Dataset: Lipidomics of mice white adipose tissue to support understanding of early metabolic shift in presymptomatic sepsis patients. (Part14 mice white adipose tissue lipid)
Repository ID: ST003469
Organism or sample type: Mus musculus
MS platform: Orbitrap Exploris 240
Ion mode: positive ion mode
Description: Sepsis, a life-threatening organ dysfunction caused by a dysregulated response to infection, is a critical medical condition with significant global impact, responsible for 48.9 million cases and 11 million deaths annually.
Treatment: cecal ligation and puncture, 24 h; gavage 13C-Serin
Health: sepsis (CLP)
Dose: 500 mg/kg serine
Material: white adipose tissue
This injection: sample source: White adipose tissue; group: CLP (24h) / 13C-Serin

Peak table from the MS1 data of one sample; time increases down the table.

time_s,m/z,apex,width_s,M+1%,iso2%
433,355.070,7.5e5,6,30,17
433,429.089,6.1e5,7,42,30
433,746.189,5.4e5,10,-,-
433,838.200,5.3e5,10,72,-
433,804.323,3.2e5,7,-,-
433,667.177,2.5e6,6,54,46
433,202.078,2.3e6,7,16,-
433,203.086,5.5e5,6,-,-
433,758.276,5.1e5,7,71,66
433,745.375,3.5e5,3,-,-
433,684.204,3.3e5,12,47,-
434,790.247,1.6e6,6,60,57
434,836.198,8.3e5,8,-,-
434,430.379,7.7e5,8,31,-
434,771.273,6.7e5,6,-,-
434,745.192,5.9e5,7,-,-
434,359.029,4.1e5,8,-,-
434,446.121,3.4e5,5,-,-
434,864.231,3.4e5,7,-,-
435,760.200,3.1e6,6,73,65
435,785.286,6.2e5,8,-,-
435,803.320,5.6e5,7,-,-
435,816.263,5.3e5,6,58,-
435,865.232,3.6e5,5,61,-
436,429.373,8.2e5,10,-,-
436,837.199,4.8e5,10,-,-
436,818.276,3.7e5,18,55,-
436,913.201,3.5e5,10,68,55
436,754.535,3.2e5,15,-,-
438,912.205,3.2e5,10,-,-
439,454.462,2.8e5,7,41,-
440,906.314,5.3e5,9,83,72
440,887.564,4.0e5,8,54,-
440,627.536,2.7e5,7,41,-
441,904.591,1.8e6,7,52,15
441,1000.267,3.7e5,9,90,-
443,630.510,1.1e6,7,42,9
443,862.288,5.8e5,7,-,-
443,651.438,4.9e5,5,41,16
444,804.551,2.0e6,7,50,-
444,635.465,6.4e5,7,44,18
444,863.289,5.3e5,6,78,49
444,658.541,3.2e5,6,43,-
445,820.528,3.7e5,6,52,28
445,866.523,3.6e5,9,43,-
448,748.528,1.0e6,8,50,14
449,575.407,9.2e5,7,33,10
449,582.509,4.2e5,7,42,-
449,722.512,3.8e5,9,46,-
449,768.591,3.3e5,11,52,-
450,559.433,1.2e6,7,39,8
450,659.528,4.9e5,6,48,-
451,554.478,1.7e6,8,38,10
452,789.233,1.1e6,5,-,-
452,791.232,4.0e5,6,44,-
452,680.481,3.0e5,6,42,-
452,819.265,1.5e6,7,54,21
454,788.233,1.3e6,6,-,-
454,688.217,8.6e5,9,-,-
454,866.237,8.4e5,8,73,59
454,790.231,8.2e5,6,-,-
454,835.220,3.1e5,6,-,-
454,842.155,2.7e5,5,-,-
454,857.185,3.3e6,8,75,69
454,878.242,9.4e5,8,-,-
454,879.242,9.1e5,8,-,-
454,865.231,8.7e5,8,-,-
455,817.193,3.7e6,8,73,71
455,873.160,3.0e6,8,75,74
456,836.199,3.0e6,8,82,64
456,790.538,3.0e6,10,55,15
456,686.219,1.8e6,10,67,-
456,821.185,6.6e5,8,-,-
456,912.200,5.2e5,8,89,73
456,689.217,4.1e5,10,64,-
456,536.504,1.8e6,7,41,-
456,864.230,1.0e6,8,-,-
456,893.256,6.8e5,7,-,-
456,609.593,4.6e5,7,-,-
457,558.486,7.2e5,7,38,-
457,892.256,4.0e5,6,-,-
458,518.493,1.1e6,7,43,-
458,604.493,5.4e5,8,33,-
458,834.220,3.4e5,8,-,-
459,830.568,6.3e5,5,49,-
459,203.081,4.2e5,12,-,-
459,700.574,3.7e5,7,67,-
460,812.544,2.2e6,9,52,28
460,671.153,2.0e6,8,57,-
460,817.624,6.5e5,8,-,-
460,803.249,6.4e5,8,-,-
460,811.540,5.6e5,7,98,-
460,862.287,4.5e5,10,54,64
460,630.508,4.1e5,8,-,-
460,705.212,3.2e5,8,-,-
461,782.188,1.5e6,9,-,-
461,778.049,9.7e5,7,71,-
461,848.544,7.5e5,8,78,-
461,832.296,5.2e5,10,-,-
461,555.177,3.2e5,39,-,-
